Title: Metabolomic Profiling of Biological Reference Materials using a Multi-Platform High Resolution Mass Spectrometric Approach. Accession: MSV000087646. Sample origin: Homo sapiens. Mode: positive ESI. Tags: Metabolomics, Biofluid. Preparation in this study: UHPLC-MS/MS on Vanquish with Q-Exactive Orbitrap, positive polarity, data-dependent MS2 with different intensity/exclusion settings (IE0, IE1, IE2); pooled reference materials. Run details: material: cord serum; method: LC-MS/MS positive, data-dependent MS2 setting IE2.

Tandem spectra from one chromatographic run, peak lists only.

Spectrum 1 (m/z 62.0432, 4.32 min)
strong (>30%): 62.0432
weak (<5%): 51.8910 54.4388

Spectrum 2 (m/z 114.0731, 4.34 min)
strong (>30%): 72.9371 90.9476
medium (5-30%): 86.0711 91.0572 108.9582
weak (<5%): 73.0467

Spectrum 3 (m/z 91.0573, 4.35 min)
strong (>30%): 72.9370 91.0581
medium (5-30%): 73.0467 79.0208
weak (<5%): 65.0386 81.0001

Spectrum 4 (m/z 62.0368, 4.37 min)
strong (>30%): 62.0368
weak (<5%): 51.1774 59.5214 60.0087

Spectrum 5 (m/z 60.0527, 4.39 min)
strong (>30%): 60.0527
weak (<5%): 54.0057

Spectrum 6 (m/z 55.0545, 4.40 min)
strong (>30%): 53.0389 55.0545
medium (5-30%): 53.0025

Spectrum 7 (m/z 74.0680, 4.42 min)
strong (>30%): 56.0579
medium (5-30%): 56.0498 57.0337 74.0680
weak (<5%): 55.9346

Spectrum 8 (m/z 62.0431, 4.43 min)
strong (>30%): 62.0432
medium (5-30%): 59.5214

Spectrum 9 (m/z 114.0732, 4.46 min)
strong (>30%): 72.9371 90.9476
medium (5-30%): 73.0467 86.0711 91.0572 108.9582
weak (<5%): 68.0496 72.0807

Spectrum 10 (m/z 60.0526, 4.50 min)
strong (>30%): 60.0527
weak (<5%): 54.0059

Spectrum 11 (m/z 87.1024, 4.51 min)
strong (>30%): 70.0732 87.0996
medium (5-30%): 57.0575 58.0609 69.0699
weak (<5%): 57.0531 59.0687

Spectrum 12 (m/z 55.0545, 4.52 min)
strong (>30%): 53.0389 55.0545
medium (5-30%): 53.0025
weak (<5%): 51.0233

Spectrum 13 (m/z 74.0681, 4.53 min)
strong (>30%): 56.0578
medium (5-30%): 56.0498 57.0337 74.0679

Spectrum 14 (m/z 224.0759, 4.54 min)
strong (>30%): 116.9659 139.9822 156.9975 197.0289 199.0441 201.0600 207.0875
medium (5-30%): 142.9813 159.0129 208.0316

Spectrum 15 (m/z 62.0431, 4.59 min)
strong (>30%): 62.0432
weak (<5%): 50.0971 52.3524 52.3548 58.0845

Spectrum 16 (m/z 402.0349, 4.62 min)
strong (>30%): 238.9738 315.9979 334.0087
medium (5-30%): 161.9609 185.9610 203.9719 225.9673 230.9950 243.9772 256.9848

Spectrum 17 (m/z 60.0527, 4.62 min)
strong (>30%): 60.0527
weak (<5%): 54.0059

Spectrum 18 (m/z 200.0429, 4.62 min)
strong (>30%): 58.0654 74.0963 176.9688 182.1176 194.9803 200.0430
medium (5-30%): 113.9634 131.9739 156.0533 182.8804

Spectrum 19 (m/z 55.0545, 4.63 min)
strong (>30%): 53.0389 55.0545
medium (5-30%): 53.0025
weak (<5%): 51.0233

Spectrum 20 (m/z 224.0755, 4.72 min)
strong (>30%): 116.9660 139.9821 156.9974 197.0277 199.0441 201.0596
medium (5-30%): 142.9815 159.0130 182.0283 208.0322

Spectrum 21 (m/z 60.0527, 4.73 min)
strong (>30%): 60.0527
weak (<5%): 54.0059

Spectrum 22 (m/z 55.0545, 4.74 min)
strong (>30%): 53.0389 55.0545
medium (5-30%): 53.0025
weak (<5%): 51.0232

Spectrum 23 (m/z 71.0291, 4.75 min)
strong (>30%): 53.0389
medium (5-30%): 53.0025 59.5213 71.0290
weak (<5%): 55.9346

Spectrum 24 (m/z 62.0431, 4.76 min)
strong (>30%): 62.0432
weak (<5%): 59.0026 59.5213

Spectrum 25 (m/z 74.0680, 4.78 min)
strong (>30%): 56.0579
medium (5-30%): 56.0498 57.0337 74.0680
weak (<5%): 55.9347

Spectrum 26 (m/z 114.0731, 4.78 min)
strong (>30%): 72.9371 90.9476
medium (5-30%): 73.0467 86.0712 91.0573 108.9582
weak (<5%): 72.0808

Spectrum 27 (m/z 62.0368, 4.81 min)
strong (>30%): 62.0368 62.0432
medium (5-30%): 62.0322

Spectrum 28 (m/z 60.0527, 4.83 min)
strong (>30%): 60.0446 60.0527 60.0809

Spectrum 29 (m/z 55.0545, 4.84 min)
strong (>30%): 53.0389 55.0545
medium (5-30%): 53.0025
weak (<5%): 51.0233

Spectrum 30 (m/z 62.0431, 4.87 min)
strong (>30%): 62.0432
weak (<5%): 54.8305 57.4778

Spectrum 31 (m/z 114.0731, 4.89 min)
strong (>30%): 72.9370 90.9475
medium (5-30%): 73.0467 86.0712 91.0572 108.9581
weak (<5%): 72.0807

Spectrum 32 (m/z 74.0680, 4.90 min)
strong (>30%): 56.0578
medium (5-30%): 56.0498 57.0337 74.0680
weak (<5%): 55.9345

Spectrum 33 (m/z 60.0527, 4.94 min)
strong (>30%): 60.0527
weak (<5%): 54.0057

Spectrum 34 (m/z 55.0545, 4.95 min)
strong (>30%): 53.0389 55.0545
medium (5-30%): 53.0025

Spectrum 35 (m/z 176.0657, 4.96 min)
strong (>30%): 176.0655
medium (5-30%): 70.0653 112.0758 125.0024 130.0864 158.0808 158.1285 167.8760
weak (<5%): 55.9347

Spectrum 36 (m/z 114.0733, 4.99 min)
strong (>30%): 72.9371 90.9476
medium (5-30%): 73.0467 86.0712 91.0573 108.9582
weak (<5%): 72.0807

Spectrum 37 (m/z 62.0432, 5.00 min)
strong (>30%): 62.0369 62.0432
medium (5-30%): 62.0321

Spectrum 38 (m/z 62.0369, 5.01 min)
strong (>30%): 62.0369
weak (<5%): 60.3270

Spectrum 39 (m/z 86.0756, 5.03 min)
strong (>30%): 53.0025 69.0335 69.0698
medium (5-30%): 57.0574

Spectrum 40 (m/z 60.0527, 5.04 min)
strong (>30%): 60.0527
weak (<5%): 56.0690

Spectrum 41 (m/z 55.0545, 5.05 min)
strong (>30%): 53.0389 55.0545
medium (5-30%): 53.0025
weak (<5%): 51.0233

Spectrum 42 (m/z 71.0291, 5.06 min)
strong (>30%): 53.0025 53.0389 55.9346 59.5213 68.5265 69.0267 71.0290
medium (5-30%): 54.0412 60.0218 65.2030

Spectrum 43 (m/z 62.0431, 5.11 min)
strong (>30%): 62.0432
weak (<5%): 50.2558 51.9824 55.3418 59.5212

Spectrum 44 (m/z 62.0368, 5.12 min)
strong (>30%): 62.0369
medium (5-30%): 52.5691

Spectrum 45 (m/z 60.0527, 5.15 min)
strong (>30%): 60.0527
weak (<5%): 54.0058

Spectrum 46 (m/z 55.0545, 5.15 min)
strong (>30%): 53.0389 55.0545
medium (5-30%): 53.0025
weak (<5%): 51.0231

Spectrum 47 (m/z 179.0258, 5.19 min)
strong (>30%): 133.0647 179.0243
medium (5-30%): 51.9881 59.0494 107.0855 125.9367 132.9698 161.0109

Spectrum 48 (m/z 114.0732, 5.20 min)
strong (>30%): 72.9371 90.9476
medium (5-30%): 73.0467 86.0712 91.0573 108.9582

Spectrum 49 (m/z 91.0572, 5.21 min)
strong (>30%): 72.9371 91.0581
medium (5-30%): 73.0468 79.0208
weak (<5%): 65.0387

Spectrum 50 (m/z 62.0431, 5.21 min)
strong (>30%): 62.0432
weak (<5%): 50.1733 50.6180 59.5213

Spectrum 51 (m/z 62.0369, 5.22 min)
strong (>30%): 62.0368 62.0432
medium (5-30%): 62.0321

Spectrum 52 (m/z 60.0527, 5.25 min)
strong (>30%): 60.0527
weak (<5%): 54.0057

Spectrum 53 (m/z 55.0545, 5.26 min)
strong (>30%): 53.0389 55.0545
medium (5-30%): 53.0025

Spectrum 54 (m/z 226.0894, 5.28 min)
strong (>30%): 141.9778 226.0892
medium (5-30%): 116.9664 118.9623 139.9820 158.9938 184.0244 201.0417
weak (<5%): 91.0545 186.8595

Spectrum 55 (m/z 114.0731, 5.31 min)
strong (>30%): 72.9371 90.9476
medium (5-30%): 91.0572 108.9582
weak (<5%): 73.0467 86.0711

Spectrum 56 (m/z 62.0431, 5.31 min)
strong (>30%): 62.0432
weak (<5%): 52.4764 55.5406 57.1691 59.5215 59.6596 60.4490

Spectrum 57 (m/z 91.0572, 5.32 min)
strong (>30%): 72.9371 91.0581
medium (5-30%): 73.0467 79.0208
weak (<5%): 62.9898

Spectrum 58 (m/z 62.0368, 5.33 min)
strong (>30%): 62.0369
weak (<5%): 55.7196 58.5308 59.6916 60.3254

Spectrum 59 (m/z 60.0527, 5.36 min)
strong (>30%): 60.0527
weak (<5%): 54.0059

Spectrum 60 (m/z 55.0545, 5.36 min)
strong (>30%): 53.0389 55.0545
medium (5-30%): 53.0025
weak (<5%): 51.0232

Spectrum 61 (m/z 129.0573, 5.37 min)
strong (>30%): 55.9347
medium (5-30%): 70.9577 88.9683 129.0563
weak (<5%): 56.9651 106.9787

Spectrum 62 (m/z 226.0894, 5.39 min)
strong (>30%): 141.9778 226.0899
medium (5-30%): 104.0297 118.9620 158.9942 184.0244 203.0552 211.0213
weak (<5%): 51.0099 56.9287

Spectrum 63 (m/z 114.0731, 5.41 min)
strong (>30%): 72.9371 90.9476
medium (5-30%): 91.0573 108.9582
weak (<5%): 73.0467 86.0711

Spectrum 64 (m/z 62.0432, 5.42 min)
strong (>30%): 62.0432
weak (<5%): 60.1275

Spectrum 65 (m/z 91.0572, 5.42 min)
strong (>30%): 72.9371 91.0581
medium (5-30%): 73.0468
weak (<5%): 65.0386 79.0209

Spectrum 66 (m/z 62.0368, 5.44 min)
strong (>30%): 62.0369 62.0432
medium (5-30%): 62.0321

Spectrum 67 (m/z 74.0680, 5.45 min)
strong (>30%): 56.0579 74.0681
medium (5-30%): 56.0498 57.0338

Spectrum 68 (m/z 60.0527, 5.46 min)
strong (>30%): 60.0527
weak (<5%): 54.0059

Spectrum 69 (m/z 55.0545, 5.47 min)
strong (>30%): 53.0389 55.0545
medium (5-30%): 53.0025
weak (<5%): 51.0233

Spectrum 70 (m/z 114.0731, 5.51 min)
strong (>30%): 72.9370 90.9476
medium (5-30%): 91.0572 108.9582
weak (<5%): 72.0807 73.0467 86.0711

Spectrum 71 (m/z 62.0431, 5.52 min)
strong (>30%): 62.0432
weak (<5%): 56.7922 58.0621

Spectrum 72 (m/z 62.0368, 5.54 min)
strong (>30%): 62.0368
weak (<5%): 56.7649

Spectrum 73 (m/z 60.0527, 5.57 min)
strong (>30%): 60.0527
weak (<5%): 54.0059

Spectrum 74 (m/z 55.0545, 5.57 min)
strong (>30%): 53.0389 55.0545
medium (5-30%): 53.0025
weak (<5%): 51.0232

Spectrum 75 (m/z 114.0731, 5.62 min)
strong (>30%): 72.9371 90.9476
medium (5-30%): 91.0573 108.9582
weak (<5%): 73.0467 86.0711

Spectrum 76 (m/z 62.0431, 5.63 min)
strong (>30%): 62.0432
weak (<5%): 50.6473 56.2519

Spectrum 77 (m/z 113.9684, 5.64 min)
strong (>30%): 72.9371 90.9476
medium (5-30%): 73.0467 75.9948 77.9919 91.0573 108.9582 113.9687
weak (<5%): 72.0808 86.0712

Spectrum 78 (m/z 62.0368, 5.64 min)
strong (>30%): 62.0369
weak (<5%): 51.3504 55.7065 56.7217 59.0196 59.5214 59.8326 60.2906

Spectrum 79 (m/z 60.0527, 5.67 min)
strong (>30%): 60.0527
weak (<5%): 54.0058

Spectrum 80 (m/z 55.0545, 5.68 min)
strong (>30%): 53.0389 55.0545
medium (5-30%): 53.0025

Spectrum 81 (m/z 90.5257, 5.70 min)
strong (>30%): 72.9371
medium (5-30%): 71.9293 72.0807 73.0467 79.0208

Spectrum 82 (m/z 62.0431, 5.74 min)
strong (>30%): 62.0432
weak (<5%): 51.2973

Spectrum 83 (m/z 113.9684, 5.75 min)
strong (>30%): 72.9371 90.9476
medium (5-30%): 75.9948 77.9919 91.0573 108.9582 113.9699
weak (<5%): 73.0467 86.0712

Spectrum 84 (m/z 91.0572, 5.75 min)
strong (>30%): 72.9371 91.0579
medium (5-30%): 73.0468 79.0210
weak (<5%): 62.9898 65.0388 81.0002

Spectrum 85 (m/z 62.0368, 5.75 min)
strong (>30%): 62.0368
weak (<5%): 54.8532 55.5976

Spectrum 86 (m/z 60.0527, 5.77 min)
strong (>30%): 60.0527
weak (<5%): 57.9700

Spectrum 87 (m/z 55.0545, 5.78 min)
strong (>30%): 53.0389 55.0545
medium (5-30%): 53.0025
weak (<5%): 53.0137

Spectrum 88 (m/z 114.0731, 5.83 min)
strong (>30%): 72.9371 90.9476
medium (5-30%): 91.0573 108.9582
weak (<5%): 73.0467 86.0712

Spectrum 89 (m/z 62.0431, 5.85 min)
strong (>30%): 62.0432
weak (<5%): 56.4479

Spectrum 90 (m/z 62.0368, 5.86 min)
strong (>30%): 62.0369
weak (<5%): 58.9990 60.1638

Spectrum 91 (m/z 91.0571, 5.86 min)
strong (>30%): 72.9371 91.0580
medium (5-30%): 73.0468 79.0211
weak (<5%): 62.9900

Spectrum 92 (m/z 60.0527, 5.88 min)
strong (>30%): 60.0527
weak (<5%): 54.0058

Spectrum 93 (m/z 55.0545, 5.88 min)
strong (>30%): 53.0389 55.0545
medium (5-30%): 53.0025

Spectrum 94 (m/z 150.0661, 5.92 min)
strong (>30%): 150.0660
medium (5-30%): 78.9871 90.9032 122.0190 133.0635
weak (<5%): 53.9921 90.9478 105.9629 108.9136 131.9294

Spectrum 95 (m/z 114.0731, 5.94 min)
strong (>30%): 72.9371 90.9476
medium (5-30%): 73.0468 86.0711 91.0573 108.9582
weak (<5%): 72.0807

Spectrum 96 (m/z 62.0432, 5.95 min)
strong (>30%): 62.0432
weak (<5%): 54.5366

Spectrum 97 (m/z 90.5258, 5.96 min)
strong (>30%): 72.9371
medium (5-30%): 71.9292 72.0808 73.0468 79.0207
weak (<5%): 62.9898

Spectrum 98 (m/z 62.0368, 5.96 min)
strong (>30%): 62.0368 62.0432
medium (5-30%): 62.0321

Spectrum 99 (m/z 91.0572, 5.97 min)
strong (>30%): 72.9371 73.0467 91.0580
medium (5-30%): 79.0208
weak (<5%): 61.0107 62.9898 65.0386

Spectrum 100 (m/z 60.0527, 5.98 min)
strong (>30%): 60.0527
weak (<5%): 54.0058
